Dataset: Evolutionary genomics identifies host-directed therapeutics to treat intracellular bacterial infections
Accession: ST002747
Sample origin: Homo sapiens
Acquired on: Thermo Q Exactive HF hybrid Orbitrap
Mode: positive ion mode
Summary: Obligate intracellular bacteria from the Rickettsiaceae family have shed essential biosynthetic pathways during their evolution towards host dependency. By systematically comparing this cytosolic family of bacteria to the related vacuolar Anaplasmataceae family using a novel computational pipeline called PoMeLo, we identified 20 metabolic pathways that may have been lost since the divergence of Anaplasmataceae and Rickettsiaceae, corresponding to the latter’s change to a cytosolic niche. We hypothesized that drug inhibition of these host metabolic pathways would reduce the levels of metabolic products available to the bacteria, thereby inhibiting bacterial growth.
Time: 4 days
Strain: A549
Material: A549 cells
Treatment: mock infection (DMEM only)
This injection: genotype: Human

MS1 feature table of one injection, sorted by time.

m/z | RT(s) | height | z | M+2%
687.009 | 604 | 2.4e5 | - | -
475.952 | 604 | 1.3e6 | 3 | -
156.593 | 604 | 9.7e5 | - | -
261.037 | 605 | 1.4e6 | 1 | -
713.425 | 605 | 5.7e5 | 2 | -
444.732 | 605 | 5.7e5 | 2 | -
61.040 | 605 | 1.0e6 | - | -
462.262 | 605 | 3.5e5 | 2 | -
200.637 | 605 | 3.2e5 | - | -
293.136 | 606 | 4.8e5 | - | -
347.229 | 606 | 3.7e5 | - | -
95.049 | 606 | 1.1e6 | - | -
590.090 | 606 | 1.1e6 | 1 | -
444.032 | 606 | 3.4e5 | - | -
123.040 | 607 | 1.7e6 | - | -
449.064 | 607 | 6.1e5 | 1 | 26
670.369 | 607 | 3.0e5 | - | -
409.247 | 607 | 2.9e5 | - | -
820.915 | 607 | 2.5e5 | - | -
265.015 | 607 | 1.9e6 | - | -
94.045 | 607 | 1.5e6 | - | -
203.007 | 607 | 1.4e6 | 1 | 14
192.062 | 607 | 1.4e6 | 1 | -
155.030 | 607 | 1.3e6 | 1 | 18
207.986 | 607 | 1.1e6 | 1 | -
669.867 | 607 | 7.8e5 | - | -
267.013 | 607 | 6.5e5 | 1 | -
266.016 | 607 | 6.2e5 | - | -
241.999 | 607 | 6.0e5 | - | -
669.617 | 607 | 4.7e5 | 2 | -
249.012 | 607 | 4.1e5 | - | -
82.014 | 607 | 4.0e5 | - | -
225.996 | 607 | 3.7e5 | - | -
319.672 | 607 | 3.4e5 | - | -
114.004 | 607 | 3.4e5 | - | -
323.091 | 607 | 3.4e5 | 1 | -
439.893 | 607 | 3.1e5 | 3 | -
146.030 | 607 | 3.0e5 | - | -
100.024 | 607 | 2.4e5 | - | -
82.537 | 608 | 1.3e6 | - | -
111.010 | 608 | 1.0e6 | - | -
129.020 | 608 | 7.7e5 | - | -
316.987 | 608 | 4.5e5 | 1 | 27
223.989 | 608 | 3.3e5 | - | -
169.046 | 608 | 2.5e6 | 1 | 17
123.040 | 608 | 1.7e6 | 1 | 14
355.019 | 608 | 1.6e6 | - | -
372.045 | 608 | 4.1e5 | - | -
294.179 | 608 | 3.4e5 | - | -
118.086 | 609 | 1.5e6 | - | -
654.061 | 609 | 4.2e5 | - | -
141.051 | 609 | 2.6e5 | - | -
857.570 | 609 | 2.5e5 | - | -
230.635 | 609 | 2.7e5 | - | -
307.083 | 610 | 2.4e6 | 2 | -
635.127 | 610 | 1.5e6 | 1 | 29
284.172 | 610 | 1.5e6 | 1 | -
179.048 | 610 | 9.0e5 | - | -
312.178 | 610 | 7.3e5 | - | -
68.127 | 610 | 6.8e5 | - | -
318.068 | 610 | 6.5e5 | 2 | -
506.084 | 610 | 4.1e5 | 1 | 25
68.129 | 610 | 3.6e5 | - | -
733.105 | 610 | 3.6e5 | 1 | -
308.091 | 610 | 3.4e5 | - | -
146.165 | 610 | 3.2e5 | - | -
153.287 | 610 | 3.0e5 | - | -
624.144 | 610 | 2.9e5 | 2 | -
166.114 | 610 | 2.3e6 | 2 | -
750.072 | 610 | 3.3e5 | 3 | -
552.283 | 610 | 2.6e5 | 2 | -
423.233 | 611 | 1.2e6 | 2 | -
723.694 | 611 | 5.7e5 | 1 | -
282.491 | 611 | 5.4e5 | 3 | -
567.278 | 611 | 3.7e5 | - | -
280.674 | 611 | 2.6e5 | - | -
303.214 | 612 | 1.2e6 | 1 | -
106.086 | 612 | 1.1e6 | - | -
455.254 | 612 | 3.7e5 | 2 | -
724.028 | 612 | 3.6e5 | 3 | -
61.040 | 612 | 1.0e6 | - | -
152.111 | 612 | 7.3e5 | - | -
342.877 | 612 | 4.7e5 | 3 | -
383.529 | 612 | 4.4e5 | 2 | -
95.049 | 612 | 1.2e6 | - | -
216.632 | 612 | 3.3e5 | - | -
487.213 | 613 | 3.8e5 | - | -
77.039 | 614 | 5.0e5 | - | -
214.033 | 614 | 3.1e5 | - | -
187.000 | 614 | 1.2e6 | - | -
275.208 | 614 | 5.1e5 | - | -
252.150 | 614 | 3.0e5 | - | -
184.083 | 614 | 2.7e5 | - | -
705.030 | 614 | 2.5e5 | 3 | -
428.037 | 614 | 2.0e6 | 1 | -
249.054 | 614 | 1.6e6 | 1 | -
363.852 | 614 | 7.6e5 | - | -
545.275 | 614 | 7.2e5 | 2 | -
606.084 | 614 | 6.4e5 | - | -
220.081 | 614 | 4.1e5 | - | -
